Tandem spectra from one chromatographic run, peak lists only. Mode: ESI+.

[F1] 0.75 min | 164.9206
n|m/z (Th)|height
1|164.921|100
2|62.982|2

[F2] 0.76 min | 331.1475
n|m/z (Th)|height
1|331.149|100
2|313.139|8
3|303.334|24
4|299.172|10
5|287.121|5
6|285.196|5
7|219.078|21
8|219.067|6
9|211.069|9
10|198.974|7
11|186.773|5
12|164.931|5
13|164.920|11
14|76.089|4
15|70.887|5
16|68.002|5
17|58.040|4
18|56.014|5

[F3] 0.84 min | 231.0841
n|m/z (Th)|height
1|231.084|100
2|221.052|2
3|213.090|1
4|203.117|1
5|203.107|1
6|203.071|1
7|198.974|1
8|195.077|1
9|188.109|1
10|187.104|1
11|175.049|1
12|165.150|1
13|138.055|1

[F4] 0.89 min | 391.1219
n|m/z (Th)|height
1|391.121|100
2|381.113|1
3|373.140|2
4|373.108|2
5|359.095|3
6|350.389|1
7|347.144|1
8|317.085|1
9|303.338|3
10|300.927|1
11|299.124|1
12|259.129|11
13|245.114|3
14|245.064|1
15|231.085|1
16|223.108|1
17|220.243|3
18|217.069|1
19|215.089|1
20|213.087|1
21|213.037|1
22|204.911|1
23|201.074|3
24|164.921|1
25|153.881|1
26|98.855|1
27|94.965|1
28|77.103|1
29|56.972|1
30|51.063|1

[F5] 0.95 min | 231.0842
n|m/z (Th)|height
1|231.084|100
2|220.883|3
3|207.946|5
4|203.144|2
5|203.107|3
6|203.070|2
7|189.091|3
8|187.103|4
9|185.133|2
10|185.096|2
11|184.930|2
12|171.117|2
13|171.081|3
14|161.096|3
15|160.142|2
16|160.003|1
17|157.101|3
18|138.155|1
19|120.103|2
20|76.994|1
21|67.039|2
22|56.004|1

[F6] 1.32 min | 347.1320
n|m/z (Th)|height
1|347.131|100
2|332.121|2
3|329.170|1
4|329.115|1
5|329.084|1
6|317.135|1
7|315.105|1
8|314.111|3
9|303.348|1
10|303.327|1
11|288.132|4
12|287.110|1
13|287.074|5
14|282.086|1
15|279.097|1
16|270.121|2
17|269.113|2
18|257.113|1
19|255.098|3
20|254.090|1
21|245.101|2
22|245.064|2
23|244.107|1
24|239.103|1
25|238.094|1
26|229.118|1
27|228.110|1
28|218.749|1
29|211.108|2
30|201.073|3
31|187.058|1
32|186.100|1

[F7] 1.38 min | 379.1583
n|m/z (Th)|height
1|379.157|100
2|361.141|2
3|361.103|3
4|333.108|1
5|217.105|27

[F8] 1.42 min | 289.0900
n|m/z (Th)|height
1|289.090|100
2|271.144|1
3|271.129|1
4|271.108|4
5|261.123|1
6|257.115|1
7|245.129|1
8|244.097|1
9|243.114|1
10|229.120|1

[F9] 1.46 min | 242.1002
n|m/z (Th)|height
1|242.100|100
2|224.165|1
3|224.128|1
4|224.092|1
5|219.233|1
6|196.134|1
7|182.118|1
8|182.081|1
9|168.102|1

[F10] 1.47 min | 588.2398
n|m/z (Th)|height
1|588.240|69
2|570.230|15
3|361.161|12
4|343.150|10
5|293.113|100
6|246.097|7
7|233.092|10

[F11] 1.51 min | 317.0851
n|m/z (Th)|height
1|317.085|100
2|303.334|1
3|300.143|1
4|299.160|1
5|299.140|2
6|299.122|1
7|299.104|2
8|299.073|1
9|289.119|2
10|285.145|1
11|285.125|1
12|273.159|1
13|272.091|1
14|271.109|1
15|271.095|1
16|257.152|1
17|257.080|1
18|257.063|2
19|243.101|1
20|228.959|1
21|228.102|1
22|227.107|1
23|226.087|1
24|201.091|1
25|199.112|1
26|199.075|1
27|194.160|1
28|185.096|1
29|180.067|1
30|164.071|1
31|152.071|1
32|138.091|1
33|135.044|1
34|110.060|1
35|100.077|1
36|81.094|1

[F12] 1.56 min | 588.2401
n|m/z (Th)|height
1|588.240|74
2|570.230|13
3|361.160|12
4|343.150|10
5|303.333|4
6|293.113|100
7|246.097|6
8|233.092|10
9|224.092|6

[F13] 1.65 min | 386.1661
n|m/z (Th)|height
1|386.171|100
2|368.168|16
3|368.121|14
4|368.095|17
5|358.140|14
6|350.122|14
7|303.346|21
8|208.097|44
9|166.190|11
10|155.034|14
11|139.141|13
12|125.865|16
13|84.081|12
14|50.896|14

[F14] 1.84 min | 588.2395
n|m/z (Th)|height
1|588.241|60
2|568.804|6
3|564.481|7
4|552.219|28
5|539.046|5
6|520.194|73
7|502.182|7
8|488.166|29
9|460.171|16
10|442.163|8
11|431.753|6
12|429.150|12
13|347.145|45
14|303.338|19
15|299.125|5
16|293.113|27
17|279.097|7
18|250.868|5
19|242.101|6
20|238.108|50
21|235.107|15
22|233.092|13
23|224.092|100
24|222.076|77
25|220.844|10
26|220.831|9
27|210.076|11
28|209.069|7
29|196.097|10
30|178.087|7
31|170.169|5
32|164.071|14
33|163.063|18
34|162.055|9
35|113.891|5
36|97.981|5

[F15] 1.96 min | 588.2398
n|m/z (Th)|height
1|588.241|47
2|552.219|22
3|520.192|76
4|502.181|8
5|488.166|31
6|460.171|6
7|429.150|9
8|347.145|50
9|314.111|4
10|303.335|8
11|299.123|6
12|293.113|8
13|281.113|5
14|279.097|9
15|261.087|7
16|255.097|6
17|242.102|8
18|240.087|5
19|238.107|51
20|235.108|13
21|233.092|11
22|224.092|96
23|222.076|100
24|221.092|6
25|220.772|8
26|210.076|11
27|200.092|5
28|196.097|6
29|195.077|5
30|182.081|5
31|178.086|8
32|164.070|12
33|163.063|13
34|162.055|4
35|152.070|4
36|150.055|8

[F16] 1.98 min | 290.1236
n|m/z (Th)|height
1|290.120|100
2|273.125|12
3|272.165|7
4|272.128|16
5|272.113|11
6|272.092|15
7|267.082|8
8|262.108|10
9|262.072|6
10|258.135|8
11|258.113|6
12|258.076|7
13|246.149|8
14|246.112|7
15|245.129|10
16|244.134|10
17|244.117|8
18|244.098|17
19|230.118|12
20|230.081|10
21|220.133|10
22|220.120|8
23|216.103|14
24|216.066|6
25|204.102|8
26|204.059|9
27|202.087|11
28|200.108|10
29|186.092|6
30|186.077|6
31|184.113|6
32|173.060|6
33|168.066|8
34|162.092|6
35|152.071|7
36|138.056|15

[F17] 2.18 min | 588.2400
n|m/z (Th)|height
1|588.241|49
2|552.219|32
3|520.193|75
4|502.182|10
5|488.167|32
6|474.187|5
7|470.154|5
8|462.186|5
9|460.172|9
10|442.161|5
11|430.162|7
12|429.151|10
13|428.145|6
14|371.124|6
15|347.145|59
16|303.340|5
17|299.123|7
18|279.098|7
19|261.087|5
20|242.103|8
21|238.108|47
22|235.108|13
23|233.092|10
24|224.092|100
25|222.076|92
26|221.092|7
27|210.076|11
28|196.097|7
29|195.077|5
30|182.082|6
31|178.087|6
32|175.087|6
33|164.071|14
34|163.063|11
35|162.055|6
36|150.055|7

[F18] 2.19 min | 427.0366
n|m/z (Th)|height
1|427.036|100
2|300.131|2
3|299.123|7
4|285.108|4
5|271.129|21
6|269.113|45
7|257.077|2
8|253.118|2
9|244.082|3
10|241.118|2
11|237.088|2
12|223.107|2
13|213.087|3
14|212.055|3

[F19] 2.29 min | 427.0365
n|m/z (Th)|height
1|427.036|100
2|300.131|2
3|299.124|5
4|285.108|3
5|271.129|21
6|269.113|41
7|244.082|2
8|241.118|3
9|239.103|2
10|223.072|2
11|213.087|2
12|212.055|3

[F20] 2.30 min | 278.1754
n|m/z (Th)|height
1|278.175|100
2|260.164|1
3|260.140|1
4|260.128|2
5|260.111|1
6|260.092|4
7|255.080|1
8|250.107|1
9|246.112|1
10|234.148|1
11|234.113|1
12|232.133|1
13|232.116|1
14|232.097|2
15|218.118|1
16|218.081|1
17|204.101|1
18|190.086|1
19|174.091|1
20|162.091|1

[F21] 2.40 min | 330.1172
n|m/z (Th)|height
1|330.116|100
2|312.106|2
3|312.087|2
4|303.336|4
5|294.150|1
6|286.142|1
7|285.123|1
8|284.129|2
9|284.091|1
10|270.096|2
11|256.098|1
12|236.285|1
13|226.069|23
14|219.846|3
15|214.086|1
16|196.060|1
17|172.954|1
18|159.081|1
19|127.037|1
20|82.942|1

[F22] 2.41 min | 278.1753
n|m/z (Th)|height
1|278.175|100
2|260.163|1
3|260.128|1
4|260.092|5
5|232.133|1
6|232.097|2
7|218.118|1
8|218.081|1
9|204.102|1

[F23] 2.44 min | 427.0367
n|m/z (Th)|height
1|427.036|100
2|303.346|2
3|300.132|2
4|299.124|6
5|285.108|4
6|283.129|2
7|271.129|20
8|269.113|43
9|253.119|2
10|244.082|3
11|241.118|3
12|213.087|2
13|212.055|3

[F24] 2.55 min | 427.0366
n|m/z (Th)|height
1|427.036|100
2|303.344|2
3|299.124|6
4|285.109|4
5|271.129|23
6|269.113|44
7|251.103|2
8|244.082|2
9|241.118|2
10|239.103|2
11|213.087|2
12|212.056|2

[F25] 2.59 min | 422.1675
n|m/z (Th)|height
1|404.174|58
2|404.142|96
3|404.099|94
4|376.145|39
5|362.135|35
6|361.139|43
7|348.108|35
8|303.336|100
9|287.884|34
10|263.152|33
11|256.282|39
12|241.307|35
13|152.070|35
14|150.099|34
15|126.056|51
16|102.011|35
17|85.115|38

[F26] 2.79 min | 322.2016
n|m/z (Th)|height
1|322.201|100
2|305.113|1
3|304.190|2
4|304.155|1
5|304.119|1
6|304.083|1
7|303.345|1
8|303.325|1
9|299.062|5
10|290.102|1
11|283.031|1
12|278.138|1
13|277.119|1
14|276.123|1
15|276.087|1
16|262.107|1
17|248.092|1
18|204.102|1
19|202.086|1
20|192.175|1
21|123.104|1

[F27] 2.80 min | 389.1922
n|m/z (Th)|height
1|389.193|100
2|374.169|7
3|371.392|1
4|371.162|1
5|371.125|3
6|361.104|2
7|357.109|2
8|343.129|2
9|315.156|2
10|303.336|3
11|301.139|23
12|300.123|1
13|271.109|1
14|261.125|1
15|260.101|3
16|227.106|2
17|225.127|1
18|225.091|2
19|213.089|1
20|174.092|1
21|172.097|1
22|138.055|1
23|55.989|1

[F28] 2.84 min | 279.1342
n|m/z (Th)|height
1|279.133|100
2|262.108|2
3|261.159|1
4|261.124|14
5|261.088|2
6|251.139|1
7|251.104|1
8|247.108|2
9|247.072|1
10|243.113|2
11|237.124|1
12|235.144|1
13|235.108|1
14|234.113|1
15|233.129|3
16|233.092|1
17|233.081|1
18|229.097|1
19|219.927|2
20|219.111|2
21|219.101|1
22|219.077|1
23|219.056|2
24|218.117|1
25|217.134|1
26|215.118|1
27|205.097|1
28|201.102|1
29|193.098|1
30|192.102|1
31|191.118|1
32|191.081|1
33|191.071|1
34|190.123|1
35|162.091|1
36|124.076|1

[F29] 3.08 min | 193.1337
n|m/z (Th)|height
1|193.134|100
2|176.071|1
3|175.075|1
4|166.061|2
5|165.091|1
6|165.055|1
7|152.095|1
8|151.087|1
9|151.076|1
10|147.081|1
11|140.082|1
12|133.065|1
13|119.086|1

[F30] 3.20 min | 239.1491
n|m/z (Th)|height
1|234.902|20
2|225.086|26
3|222.113|26
4|221.977|46
5|221.164|46
6|221.128|90
7|221.093|53
8|221.081|33
9|211.143|24
10|211.112|100
11|211.076|88
12|211.059|36
13|207.076|69
14|203.070|22
15|197.095|24
16|194.117|21
17|194.081|22
18|193.133|35
19|193.100|31
20|193.085|47
21|183.116|45
22|183.080|38
23|180.101|21
24|179.081|55
25|179.070|23
26|179.034|39
27|169.101|25
28|167.085|21
29|165.070|24
30|165.018|19
31|155.085|32
32|151.039|27
33|137.060|22
34|126.091|24
35|110.060|31
36|84.875|20

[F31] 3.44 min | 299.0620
n|m/z (Th)|height
1|299.062|100
2|285.010|1
3|283.030|8
4|282.097|1
5|281.150|1
6|281.115|2
7|281.080|1
8|281.051|4
9|271.132|1
10|271.096|1
11|267.090|1
12|267.065|1
13|267.000|1
14|265.021|1
15|264.087|1
16|257.118|1
17|257.081|1
18|255.100|1
19|253.121|2
20|253.086|2
21|243.066|1
22|239.106|1
23|239.070|1
24|227.106|1
25|225.126|1
26|225.091|2
27|220.798|1
28|220.787|1
29|211.112|1
30|211.074|1
31|209.096|1
32|206.081|1
33|197.096|1
34|194.069|1
35|183.080|1
36|181.101|1

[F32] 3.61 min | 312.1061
n|m/z (Th)|height
1|312.106|100
2|303.338|1
3|294.206|1
4|294.169|2
5|294.150|1
6|294.132|2
7|294.116|1
8|294.097|1
9|280.101|1
10|276.123|1
11|276.087|1
12|266.139|1
13|266.123|1
14|266.103|2
15|252.159|1
16|252.123|1
17|248.128|1
18|248.092|1
19|238.144|1
20|220.132|1
21|220.097|1
22|192.102|1
23|152.107|1

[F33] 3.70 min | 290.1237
n|m/z (Th)|height
1|273.122|22
2|272.163|28
3|272.126|45
4|272.091|35
5|272.074|100
6|262.143|15
7|262.107|37
8|258.111|20
9|258.075|11
10|246.148|22
11|246.113|46
12|245.128|19
13|244.133|37
14|244.096|41
15|244.059|14
16|230.117|30
17|230.102|9
18|230.080|23
19|228.085|21
20|219.891|29
21|218.117|20
22|216.101|32
23|216.065|17
24|212.107|17
25|212.090|10
26|204.102|14
27|202.086|18
28|200.107|19
29|190.122|10
30|190.086|13
31|186.091|19
32|178.086|11
33|176.070|11
34|168.065|10
35|138.055|18
36|53.069|9

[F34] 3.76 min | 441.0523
n|m/z (Th)|height
1|441.052|100
2|314.147|2
3|313.140|6
4|299.124|4
5|285.145|23
6|283.129|41
7|271.092|2
8|267.134|2
9|258.097|2
10|253.119|2
11|251.103|2
12|241.119|2
13|237.088|2
14|227.103|2
15|226.071|3
16|223.108|3
17|211.071|2

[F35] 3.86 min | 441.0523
n|m/z (Th)|height
1|441.052|100
2|314.147|2
3|313.139|6
4|299.124|4
5|297.145|2
6|285.145|22
7|283.129|37
8|271.092|2
9|267.134|2
10|258.097|2
11|253.118|2
12|251.103|2
13|241.118|2
14|237.087|2
15|227.103|2
16|226.071|3
17|223.108|3
18|211.072|2
19|168.066|2

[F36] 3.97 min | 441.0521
n|m/z (Th)|height
1|441.052|100
2|314.147|2
3|313.140|5
4|299.124|4
5|297.145|2
6|285.145|21
7|283.129|38
8|271.092|2
9|267.134|2
10|258.098|2
11|253.118|2
12|237.087|2
13|227.103|2
14|226.071|2
15|223.108|3
16|211.071|2

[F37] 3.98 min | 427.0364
n|m/z (Th)|height
1|427.036|100
2|303.330|2
3|300.132|2
4|299.124|7
5|285.108|3
6|271.129|22
7|269.113|47
8|253.118|2
9|244.082|2
10|241.118|2
11|239.103|3
12|223.108|2
13|213.087|2
14|212.055|3

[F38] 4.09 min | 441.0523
n|m/z (Th)|height
1|441.052|100
2|314.147|3
3|313.139|7
4|299.124|5
5|297.144|2
6|285.144|24
7|283.129|49
8|271.092|2
9|267.134|3
10|258.097|2
11|253.118|3
12|241.119|2
13|237.087|2
14|227.103|2
15|226.071|3
16|223.108|3
17|211.071|2

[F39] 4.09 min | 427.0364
n|m/z (Th)|height
1|427.036|100
2|409.123|2
3|303.332|3
4|300.132|2
5|299.123|6
6|285.108|3
7|283.130|2
8|271.129|18
9|269.113|43
10|257.077|3
11|253.118|3
12|244.081|2
13|239.103|3
14|223.108|2
15|220.221|2
16|212.055|3
17|140.071|2

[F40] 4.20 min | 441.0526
n|m/z (Th)|height
1|441.052|100
2|423.177|3
3|423.140|3
4|314.148|2
5|313.139|7
6|303.327|2
7|299.124|4
8|285.145|22
9|283.129|45
10|267.134|3
11|265.119|2
12|258.098|3
13|253.118|3
14|241.119|2
15|237.124|2
16|237.088|2
17|226.071|3
18|223.108|3
19|221.957|3
20|211.071|3

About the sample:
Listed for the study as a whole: Synechococcus, environmental samples
Instrument: Orbitrap QExactive HF
Preparation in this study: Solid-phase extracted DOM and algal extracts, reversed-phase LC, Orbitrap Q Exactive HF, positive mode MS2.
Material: mixture of algal extract and marine DOM
Study: DOM Interlab-LCMS 2021 - lab15
